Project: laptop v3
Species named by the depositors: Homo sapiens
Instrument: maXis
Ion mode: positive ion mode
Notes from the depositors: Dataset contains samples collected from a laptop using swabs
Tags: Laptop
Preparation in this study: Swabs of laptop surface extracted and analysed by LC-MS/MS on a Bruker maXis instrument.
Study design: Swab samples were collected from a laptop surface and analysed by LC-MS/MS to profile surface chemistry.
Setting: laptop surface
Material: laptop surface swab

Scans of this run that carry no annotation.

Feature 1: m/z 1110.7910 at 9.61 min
158.9660 29
226.9536 100
294.9422 14
362.9274 38
389.7117 9
430.9131 82
431.9167 12
498.8980 41
566.8852 47
605.6808 11
634.8745 36
701.5973 10
702.8591 50
703.8666 16
747.9964 9
769.2195 10
770.8474 29
771.8496 13
834.9975 11
836.8604 9
838.8378 43
839.8428 9
872.8262 11
873.3414 9
904.5322 9
906.8328 27
908.8350 12
940.8189 16
942.0047 9
974.8133 46
1008.7842 12
1009.7876 10
1041.7522 9
1042.8065 15
1105.2574 10
1110.7979 17

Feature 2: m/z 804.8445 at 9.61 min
71.9867 5
158.9646 29
197.9977 5
226.9511 100
227.9562 12
228.9671 5
265.9588 13
284.1190 6
289.9237 6
294.9362 10
362.9282 32
368.1222 4
401.9302 6
414.4022 5
430.9146 39
479.8446 5
498.8996 13
498.9625 6
499.9041 8
517.3315 4
520.8836 4
530.9710 6
566.8840 26
605.8926 7
634.8748 21
702.8604 11
703.8519 6
704.8697 6
735.9552 4
770.8469 5
770.8640 5
775.0103 4
783.5591 5
783.8486 5
801.6041 9
802.0859 5

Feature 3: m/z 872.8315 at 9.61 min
88.0302 6
113.9092 6
122.1520 6
158.9634 11
164.0866 5
171.1143 6
216.9282 5
226.9508 100
227.9573 8
231.0632 6
247.1050 5
294.9390 14
362.9268 47
401.9312 14
430.9146 36
431.9232 12
432.9148 7
437.1818 6
445.3188 5
469.9308 6
498.8925 30
566.8859 33
598.8390 6
605.8864 6
611.4647 6
634.8758 12
634.9225 6
673.8970 5
702.8698 26
770.8472 26
771.8551 8
803.3880 5
803.4770 6
838.8483 14
869.6337 7
870.6578 8

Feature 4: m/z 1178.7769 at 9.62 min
61.8904 8
150.9762 10
158.9638 16
226.9499 100
226.9808 23
227.9512 9
362.9260 61
412.9179 8
430.9107 39
498.9062 28
526.5310 10
566.8853 24
567.8985 14
568.9046 14
627.2462 9
634.8775 47
660.2352 8
702.8624 34
703.8734 13
704.8720 13
770.8474 30
771.8549 16
838.8436 29
839.8299 12
906.8301 36
940.8193 13
948.7548 9
974.8220 29
980.3436 11
1042.7919 37
1043.7875 17
1076.7777 11
1076.8430 9
1110.8051 10
1111.2546 14
1178.7747 22

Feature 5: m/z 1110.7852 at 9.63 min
130.8466 4
158.9648 5
226.9520 100
227.9496 9
228.9559 9
294.9351 5
359.3766 6
362.9269 26
363.9277 8
430.9160 71
431.9114 11
432.9164 6
498.8963 20
499.8994 5
499.9492 5
501.0121 5
566.8832 38
568.8988 7
634.8826 20
702.8597 34
770.8450 21
771.8614 7
772.8584 8
837.0157 5
838.8345 13
839.8389 5
873.3356 5
906.8209 11
940.8066 5
942.3954 5
974.8207 10
975.8354 4
976.8074 7
1042.8016 17
1048.2578 4
1110.7970 5

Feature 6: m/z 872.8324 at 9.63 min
90.9739 5
158.9627 27
188.9071 5
226.9515 100
227.9584 5
242.9287 5
251.1981 6
265.9624 6
294.9333 7
349.7946 5
362.9258 37
363.9791 5
401.9322 5
430.9128 69
430.9684 6
431.9105 5
453.2938 5
498.9016 25
499.8968 8
537.8983 6
566.8890 23
567.9075 7
634.8732 13
635.8676 6
646.5620 5
702.8623 21
703.8697 5
711.0203 6
770.8512 9
772.8532 7
838.8378 10
839.8309 7
852.5691 6
853.4402 5
870.6342 5

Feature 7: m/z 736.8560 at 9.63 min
158.9653 14
226.9516 100
227.9519 11
265.9610 5
294.9377 10
362.9249 48
363.9312 6
430.9120 40
431.9159 5
498.8988 17
499.9046 5
566.8898 15
626.8978 6
634.8793 19
635.8783 4
702.8639 7
703.8571 4
733.5651 8

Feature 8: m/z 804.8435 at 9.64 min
81.8801 5
118.1567 5
128.9609 5
152.0900 5
158.9669 41
160.9205 5
226.9502 100
227.9541 7
294.9403 16
298.9418 5
350.1703 5
362.9265 49
363.9276 5
365.1371 5
421.2921 5
426.7053 6
430.9149 51
430.9734 5
431.9153 7
498.8982 36
499.8958 7
566.8901 32
605.9140 5
634.8755 16
635.8845 6
636.9001 6
641.2335 5
702.8644 15
704.8592 5
768.8942 5
770.8483 18
771.8646 5
783.5425 5
783.6093 5
788.7557 5

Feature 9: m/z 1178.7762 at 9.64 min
77.9095 9
158.9630 37
226.9519 100
228.9612 11
294.9395 26
358.0660 10
362.9283 17
363.9297 9
430.9061 61
431.9290 14
498.8995 24
498.9626 10
566.8866 31
634.8703 45
702.8647 35
703.8652 13
770.8511 70
831.1120 11
835.1528 9
838.8507 36
872.8168 11
906.8271 32
940.8173 11
974.8066 19
976.7420 11
1008.7895 17
1009.3012 10
1042.8004 22
1043.3474 9
1043.7963 9
1076.7322 10
1078.0376 9
1110.7834 20
1167.2085 9
1176.7051 13
1178.7626 16

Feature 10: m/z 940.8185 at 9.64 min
129.9913 5
158.9628 24
162.0425 5
226.9506 100
227.9506 12
267.3305 5
294.9356 7
355.8793 5
362.9251 20
364.9129 5
393.9788 6
399.2260 7
401.9453 7
430.9126 43
431.9153 11
498.8985 25
499.8825 6
528.5910 5
566.8896 30
569.3426 5
634.8713 15
636.0624 6
692.8444 5
701.4709 5
702.8594 10
769.1975 5
770.8434 8
772.8971 5
838.8357 8
839.8361 7
850.5671 5
872.1196 5
872.8420 8
906.8300 9

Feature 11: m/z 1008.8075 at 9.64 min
129.9834 7
133.9791 7
158.9630 27
158.9890 8
186.1540 7
201.2089 7
225.0811 7
226.9523 100
245.2206 7
294.9439 16
362.9286 46
363.9260 7
375.1913 7
430.9125 33
447.5205 7
498.8960 12
566.8912 16
605.9047 7
634.8646 17
634.9244 8
647.4851 9
694.6409 7
702.8568 19
741.8868 12
747.5342 7
770.8439 13
838.8365 8
839.8480 7
870.6462 7
872.8263 9
873.8557 7
903.2947 6
906.8241 11
974.7992 15
974.8369 9
975.8286 11

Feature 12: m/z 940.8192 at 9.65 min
56.8983 4
151.0469 6
158.9633 32
160.9734 5
226.9509 100
227.9448 6
265.9525 6
265.9827 5
327.2236 4
362.9256 16
362.9694 7
363.9272 6
364.9279 5
381.2861 5
404.9077 4
430.3893 5
430.9134 47
431.9169 5
432.0121 5
441.2449 5
442.8671 5
498.9000 12
566.8809 14
568.9022 6
634.8651 14
661.4515 4
702.8478 9
702.8677 4
748.0504 5
770.8521 13
770.8652 5
784.9063 5
838.8364 8
844.2972 5
938.6321 6
940.8266 5

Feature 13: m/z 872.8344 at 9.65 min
158.9636 13
226.9507 100
227.9557 12
253.0197 7
270.1566 7
283.0211 9
294.9391 12
362.9222 44
363.9181 12
430.9121 45
497.1826 7
498.8998 14
500.9186 7
504.3112 8
562.1246 7
566.8942 19
566.9770 7
567.8817 8
568.7729 8
578.8715 7
617.4879 7
619.3473 8
634.8771 15
702.8644 19
714.8480 7
770.8524 10
770.9187 9
790.0905 8
803.3312 7
810.0750 10
838.8348 11
845.4706 7
847.2292 8
855.4742 7
869.6745 9
871.0095 8

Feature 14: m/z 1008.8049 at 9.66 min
152.8191 10
158.9678 21
184.9810 9
226.9513 100
227.9518 11
242.9184 10
265.9535 11
294.9324 25
339.1396 9
362.9250 37
376.8685 12
430.8391 10
430.9114 45
488.9124 11
498.8926 15
533.4067 12
553.1088 11
566.8938 11
612.8369 12
621.7994 9
634.8774 15
681.6152 13
749.5196 13
770.8651 15
805.3636 12
835.8823 9
838.8353 21
840.8166 12
870.7791 15
906.7519 10
906.7991 21
906.8132 12
938.4737 10
961.2352 10
975.8342 10
1005.6397 18

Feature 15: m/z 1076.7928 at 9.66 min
158.9625 29
208.0039 12
208.0756 13
226.9509 100
228.9760 17
294.9415 19
327.0294 14
348.1859 15
362.9237 58
365.1711 17
422.9588 13
430.9111 33
467.9617 16
498.9007 27
519.8899 12
559.1865 13
566.8864 47
567.9054 14
634.8665 22
634.9440 16
701.9499 17
702.9100 14
703.8425 13
739.4006 17
775.4141 13
807.4453 13
838.8675 12
877.8895 14
940.8298 14
941.1682 14
974.8198 14
1009.7997 14
1041.5398 12
1042.2523 12
1042.8010 17
1054.1952 17

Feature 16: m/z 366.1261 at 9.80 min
68.0912 60
151.0203 43
157.8529 56
158.9589 72
163.0771 79
192.8691 51
199.8547 44
201.8669 45
214.9033 63
221.8531 56
223.0810 79
234.0201 64
236.8546 40
243.1142 65
244.1012 100
253.0929 57
254.9184 53
254.9470 41
259.7704 41
263.1176 40
267.0643 49
269.1905 43
286.9487 60
294.8169 59
320.3791 45
321.1234 56
321.8151 41
325.1914 44
335.8743 45
343.1142 44
345.0101 49
345.2207 45
347.1854 49
349.2039 47
364.2072 45
364.2413 44

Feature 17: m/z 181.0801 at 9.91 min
91.0580 10
95.9729 12
96.0819 9
96.9767 9
97.9688 100
98.9370 8
100.9330 18
110.9553 11
112.9547 17
113.9390 12
113.9647 12
113.9799 8
118.9428 19
125.9661 9
128.9396 10
128.9768 10
130.9679 12
131.9523 11
131.9797 8
140.0520 9
140.9527 11
141.9572 41
141.9906 14
142.9376 13
146.0282 10
150.0956 11
156.9796 11
160.9913 14
168.9054 13
179.0365 11
